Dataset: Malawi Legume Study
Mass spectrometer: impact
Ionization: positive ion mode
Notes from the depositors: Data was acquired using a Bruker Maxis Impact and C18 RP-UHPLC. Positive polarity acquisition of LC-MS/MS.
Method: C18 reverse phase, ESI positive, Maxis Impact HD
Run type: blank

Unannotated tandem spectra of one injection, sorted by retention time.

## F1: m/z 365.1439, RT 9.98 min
87.978 (3), 90.978 (19), 123.044 (2), 158.966 (16), 191.075 (4), 193.090 (3), 197.081 (3), 226.127 (2), 226.949 (22), 227.956 (3), 233.031 (3), 243.101 (2), 251.913 (5), 252.985 (3), 253.926 (3), 296.995 (3), 323.180 (3), 365.138 (100)

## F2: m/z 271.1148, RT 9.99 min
90.979 (13), 111.045 (20), 135.000 (45), 148.088 (35), 149.073 (28), 150.065 (16), 177.127 (18), 181.949 (13), 185.071 (13), 187.122 (14), 189.133 (26), 230.140 (100), 232.127 (26), 240.229 (23), 271.115 (72)

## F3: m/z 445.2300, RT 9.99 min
90.955 (5), 103.950 (5), 106.951 (5), 140.117 (5), 151.079 (5), 200.954 (5), 217.086 (5), 226.946 (12), 317.892 (6), 320.990 (6), 331.948 (14), 333.106 (5), 359.009 (6), 369.161 (8), 399.228 (11), 443.292 (8), 443.343 (47), 445.237 (100)

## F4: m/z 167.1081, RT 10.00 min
83.021 (4), 83.058 (8), 84.048 (5), 85.049 (3), 109.079 (2), 120.118 (7), 124.087 (100), 125.050 (5), 125.074 (19), 148.084 (2), 149.073 (3), 150.022 (4), 151.014 (6), 152.007 (3)

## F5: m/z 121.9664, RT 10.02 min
95.483 (9), 121.966 (100)

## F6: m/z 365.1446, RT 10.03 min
87.981 (10), 90.977 (100), 102.048 (9), 158.966 (66), 163.075 (10), 199.097 (9), 209.122 (10), 215.191 (12), 217.889 (9), 219.021 (10), 220.973 (10), 226.954 (91), 229.046 (10), 230.995 (9), 251.139 (12), 299.974 (9), 305.221 (11), 363.176 (22)

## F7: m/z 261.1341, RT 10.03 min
90.977 (29), 105.003 (6), 125.037 (9), 126.028 (13), 151.976 (8), 158.961 (5), 163.102 (8), 195.964 (5), 201.115 (6), 203.069 (5), 205.081 (4), 215.050 (7), 218.147 (6), 230.868 (10), 236.067 (4), 247.160 (7), 261.131 (100)

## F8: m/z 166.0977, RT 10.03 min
82.024 (2), 83.061 (2), 84.044 (8), 85.040 (2), 109.002 (3), 124.087 (74), 125.082 (11), 144.096 (2), 148.086 (5), 149.090 (2), 166.100 (100)

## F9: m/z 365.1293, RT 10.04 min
90.977 (87), 133.985 (8), 139.076 (10), 158.961 (73), 160.125 (8), 162.012 (10), 184.900 (15), 191.014 (8), 226.951 (100), 227.954 (9), 230.940 (10), 249.107 (8), 297.969 (8), 299.141 (8), 305.174 (13), 363.149 (8), 363.176 (19), 363.212 (15)

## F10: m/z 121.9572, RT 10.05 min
120.081 (100)

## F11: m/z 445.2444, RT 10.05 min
117.087 (4), 151.074 (5), 180.068 (5), 183.063 (4), 193.074 (4), 195.973 (9), 213.981 (6), 226.949 (8), 265.129 (5), 331.016 (6), 331.153 (4), 331.942 (8), 361.202 (6), 378.309 (4), 399.229 (10), 443.298 (10), 443.337 (28), 445.240 (100)

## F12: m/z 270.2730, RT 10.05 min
113.060 (17), 131.026 (19), 148.091 (41), 153.087 (13), 165.085 (13), 189.097 (16), 228.102 (13), 230.139 (100), 268.167 (22)

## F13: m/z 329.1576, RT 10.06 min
90.976 (15), 105.004 (5), 123.041 (12), 124.084 (6), 125.021 (6), 129.986 (6), 149.064 (12), 158.956 (11), 190.910 (6), 202.143 (5), 207.118 (10), 213.015 (5), 259.004 (5), 269.140 (6), 283.155 (10), 295.149 (6), 327.140 (12), 329.156 (100)

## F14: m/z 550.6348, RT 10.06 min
123.037 (5), 158.967 (8), 179.074 (5), 190.021 (8), 191.066 (6), 192.074 (7), 199.077 (5), 216.929 (6), 227.956 (5), 269.000 (5), 298.349 (5), 312.237 (5), 320.076 (6), 386.969 (7), 479.930 (6), 493.493 (6), 538.637 (5), 550.631 (100)

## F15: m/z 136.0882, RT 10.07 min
109.074 (10), 119.048 (12), 136.085 (100)

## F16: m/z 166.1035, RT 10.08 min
83.060 (3), 84.046 (6), 107.059 (5), 123.077 (3), 124.089 (100), 125.071 (11), 125.084 (7), 126.052 (3), 137.084 (2), 148.088 (6)

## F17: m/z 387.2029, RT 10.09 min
80.948 (4), 81.032 (5), 91.969 (4), 104.011 (4), 168.035 (8), 169.037 (15), 191.013 (11), 197.079 (7), 213.139 (5), 255.122 (5), 258.008 (4), 293.140 (4), 341.198 (12), 346.992 (4), 385.181 (17), 385.257 (25), 385.298 (17), 387.199 (100)

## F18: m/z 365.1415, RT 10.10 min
90.977 (15), 158.964 (14), 162.993 (2), 183.172 (2), 184.891 (2), 218.933 (2), 226.952 (18), 229.076 (2), 263.958 (2), 295.106 (2), 297.086 (2), 298.979 (2), 317.031 (2), 363.171 (3), 363.223 (2), 363.250 (2), 363.275 (2), 365.137 (100)

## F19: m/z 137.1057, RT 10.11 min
95.060 (6), 110.081 (16), 119.060 (9), 122.085 (10), 137.108 (100)

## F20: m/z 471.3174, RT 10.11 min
97.065 (59), 147.026 (59), 179.057 (44), 200.951 (100), 233.025 (90), 251.907 (46), 268.953 (56), 281.088 (56), 295.900 (76), 337.114 (73), 337.985 (58), 347.208 (46), 365.139 (49), 381.815 (51), 425.333 (44), 427.968 (59), 469.247 (78), 469.329 (78)

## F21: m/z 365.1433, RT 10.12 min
90.977 (47), 123.043 (7), 158.965 (46), 159.001 (9), 163.031 (6), 191.014 (10), 195.810 (8), 226.951 (100), 228.117 (6), 230.988 (9), 243.094 (7), 289.101 (6), 296.117 (8), 305.205 (7), 321.929 (12), 363.149 (18), 363.174 (13), 363.239 (12)

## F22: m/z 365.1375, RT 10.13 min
90.960 (2), 90.977 (9), 148.089 (2), 158.965 (19), 169.036 (2), 187.005 (3), 226.948 (22), 232.955 (2), 243.101 (3), 251.017 (3), 294.933 (3), 298.966 (4), 303.157 (3), 311.133 (2), 323.141 (2), 363.174 (2), 363.216 (3), 365.135 (100)

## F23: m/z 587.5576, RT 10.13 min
90.975 (7), 172.019 (7), 226.900 (7), 226.948 (13), 234.025 (8), 279.127 (7), 317.973 (8), 325.209 (6), 326.003 (6), 331.945 (7), 352.904 (8), 365.203 (6), 457.906 (7), 459.887 (7), 494.896 (7), 517.165 (6), 584.390 (9), 587.554 (100)

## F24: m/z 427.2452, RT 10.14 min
90.975 (100), 152.946 (12), 162.997 (15), 190.900 (22), 226.950 (60), 242.893 (16), 249.120 (14), 252.066 (17), 255.161 (14), 293.082 (18), 298.933 (14), 301.149 (15), 357.206 (18), 358.208 (14), 385.307 (18), 392.310 (13), 425.217 (74), 425.303 (18)

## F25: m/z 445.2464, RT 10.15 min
158.957 (28), 179.066 (19), 184.961 (15), 195.968 (18), 197.079 (13), 208.965 (18), 213.984 (26), 234.020 (13), 241.029 (22), 263.962 (16), 275.036 (15), 331.946 (34), 343.133 (16), 399.234 (13), 400.240 (21), 443.159 (14), 443.289 (14), 443.333 (100)

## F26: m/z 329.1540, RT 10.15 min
83.056 (4), 90.977 (9), 134.996 (5), 139.057 (4), 148.012 (5), 158.964 (18), 162.105 (6), 172.048 (5), 172.992 (9), 183.064 (7), 191.015 (5), 195.062 (5), 197.076 (5), 204.062 (5), 259.085 (4), 283.146 (7), 327.210 (6), 329.155 (100)

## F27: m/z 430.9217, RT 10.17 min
90.977 (17), 158.959 (21), 170.027 (10), 198.995 (8), 199.151 (12), 223.096 (8), 226.919 (12), 226.953 (100), 233.024 (8), 271.110 (9), 299.053 (10), 359.217 (9), 361.124 (9), 362.931 (8), 363.148 (10), 428.311 (50), 429.090 (11), 429.283 (52)

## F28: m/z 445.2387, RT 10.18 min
127.103 (6), 172.981 (5), 179.075 (5), 229.067 (5), 259.035 (6), 263.970 (7), 264.143 (5), 331.952 (13), 332.980 (8), 341.198 (6), 371.925 (5), 376.946 (7), 380.912 (5), 399.240 (14), 400.229 (6), 443.292 (15), 443.337 (56), 445.235 (100)

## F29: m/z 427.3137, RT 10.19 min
90.975 (56), 101.055 (23), 137.054 (17), 158.967 (27), 183.069 (24), 192.017 (23), 226.951 (100), 233.024 (31), 274.986 (17), 290.966 (16), 295.145 (18), 315.165 (21), 358.997 (17), 381.182 (17), 425.004 (17), 425.154 (38), 425.211 (64), 425.309 (22)

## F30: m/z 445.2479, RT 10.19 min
90.975 (9), 123.073 (9), 123.119 (9), 158.993 (8), 175.036 (11), 177.106 (9), 184.976 (11), 195.969 (24), 226.956 (16), 263.955 (18), 278.140 (9), 331.922 (10), 373.874 (9), 399.233 (25), 400.248 (10), 442.338 (11), 443.231 (10), 443.330 (100)

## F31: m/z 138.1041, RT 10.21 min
93.060 (7), 96.064 (5), 96.085 (9), 120.080 (6), 123.079 (8), 138.103 (100)

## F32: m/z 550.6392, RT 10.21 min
104.007 (72), 125.131 (60), 158.965 (60), 205.081 (89), 209.081 (72), 217.836 (81), 226.944 (72), 247.211 (66), 254.061 (64), 258.168 (74), 287.193 (74), 295.168 (83), 298.349 (98), 414.221 (72), 483.262 (100), 531.260 (60), 547.316 (96), 548.219 (74)

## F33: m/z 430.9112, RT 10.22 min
80.947 (4), 90.975 (17), 123.090 (4), 143.105 (5), 158.964 (12), 218.917 (4), 226.918 (4), 226.951 (100), 227.958 (9), 256.126 (4), 261.107 (7), 279.124 (4), 299.119 (4), 318.180 (5), 343.154 (4), 428.309 (12), 428.372 (4), 429.285 (25)

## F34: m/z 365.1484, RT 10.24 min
90.977 (100), 91.052 (8), 107.086 (9), 139.076 (9), 158.964 (82), 170.034 (11), 195.971 (8), 226.950 (88), 227.106 (8), 227.952 (11), 231.040 (10), 243.099 (9), 295.960 (10), 298.910 (8), 309.134 (17), 337.209 (10), 363.177 (20), 363.245 (9)

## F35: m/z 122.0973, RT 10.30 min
121.966 (100), 122.070 (8), 122.096 (88)

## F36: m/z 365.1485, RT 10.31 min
87.982 (9), 90.916 (12), 90.977 (100), 158.965 (76), 162.986 (8), 163.005 (17), 172.985 (8), 181.092 (9), 209.101 (9), 223.105 (13), 226.950 (48), 228.954 (15), 291.142 (8), 305.132 (17), 323.970 (8), 331.091 (8), 334.904 (15), 363.208 (12)

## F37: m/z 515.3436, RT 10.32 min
137.064 (51), 140.977 (36), 195.968 (57), 226.959 (100), 233.030 (51), 235.114 (34), 263.961 (82), 268.065 (36), 293.137 (37), 313.170 (37), 321.135 (37), 331.932 (36), 331.961 (49), 335.975 (45), 337.113 (58), 385.181 (53), 399.930 (51), 447.205 (36)

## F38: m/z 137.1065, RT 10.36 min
119.065 (7), 122.085 (7), 137.107 (100)

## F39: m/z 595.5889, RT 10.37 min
90.979 (12), 158.963 (16), 195.971 (29), 226.951 (30), 235.961 (14), 263.962 (32), 300.949 (12), 331.945 (13), 341.272 (11), 368.950 (38), 386.962 (11), 399.931 (17), 414.951 (12), 504.927 (100), 550.927 (11), 593.296 (14), 593.355 (11), 595.595 (17)

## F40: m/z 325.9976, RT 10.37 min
87.973 (8), 90.977 (100), 105.002 (8), 120.985 (11), 121.057 (8), 125.094 (8), 158.919 (8), 158.965 (29), 171.997 (12), 173.989 (9), 180.068 (8), 183.065 (9), 189.015 (8), 190.003 (7), 190.022 (15), 191.020 (10), 213.013 (9), 286.070 (8)

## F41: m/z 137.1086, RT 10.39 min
95.087 (7), 97.068 (12), 109.058 (10), 110.071 (5), 119.050 (11), 122.085 (8), 137.109 (100)

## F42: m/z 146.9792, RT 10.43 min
111.853 (3), 122.962 (5), 123.964 (100), 133.040 (2), 133.960 (12), 146.980 (34)

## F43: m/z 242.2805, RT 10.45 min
85.100 (86), 87.976 (43), 90.975 (54), 107.967 (49), 133.974 (59), 171.100 (29), 172.977 (23), 173.013 (36), 173.063 (34), 184.982 (33), 186.101 (54), 191.999 (41), 195.968 (100), 196.972 (33), 226.129 (34)

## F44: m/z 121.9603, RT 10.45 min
82.051 (55), 82.067 (53), 83.059 (100), 105.070 (51)

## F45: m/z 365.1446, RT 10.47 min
90.977 (100), 100.110 (7), 158.965 (40), 164.001 (10), 171.125 (8), 207.071 (10), 226.951 (63), 263.958 (9), 283.110 (10), 293.144 (10), 297.128 (8), 305.164 (7), 308.154 (12), 319.064 (7), 347.191 (9), 363.154 (8), 363.202 (12), 363.283 (11)

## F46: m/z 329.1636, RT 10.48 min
90.976 (100), 103.999 (18), 105.002 (31), 125.023 (14), 127.049 (18), 159.968 (16), 161.910 (15), 188.079 (22), 191.068 (14), 191.100 (15), 195.965 (14), 225.108 (14), 247.083 (15), 255.115 (17), 259.156 (14), 261.110 (13), 280.905 (14), 327.246 (19)

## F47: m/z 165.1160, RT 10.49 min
83.062 (5), 84.046 (14), 85.039 (4), 107.058 (6), 108.004 (3), 108.061 (3), 124.087 (100), 125.076 (6), 125.084 (7), 126.078 (3), 148.087 (10), 149.067 (3), 150.068 (3), 163.082 (4), 165.114 (29)

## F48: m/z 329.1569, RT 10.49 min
87.978 (6), 90.977 (39), 124.084 (4), 137.058 (10), 139.075 (9), 158.965 (5), 177.015 (4), 181.014 (9), 191.017 (7), 191.134 (4), 197.078 (4), 210.976 (5), 273.147 (6), 273.169 (5), 283.160 (9), 326.381 (5), 327.254 (5), 329.156 (100)

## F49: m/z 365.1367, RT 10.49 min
90.976 (22), 147.012 (2), 151.014 (2), 158.966 (15), 160.093 (2), 163.001 (2), 165.089 (3), 170.030 (2), 205.093 (3), 205.121 (2), 213.006 (2), 226.951 (25), 239.124 (2), 247.135 (4), 291.917 (3), 295.016 (2), 363.161 (2), 365.136 (100)
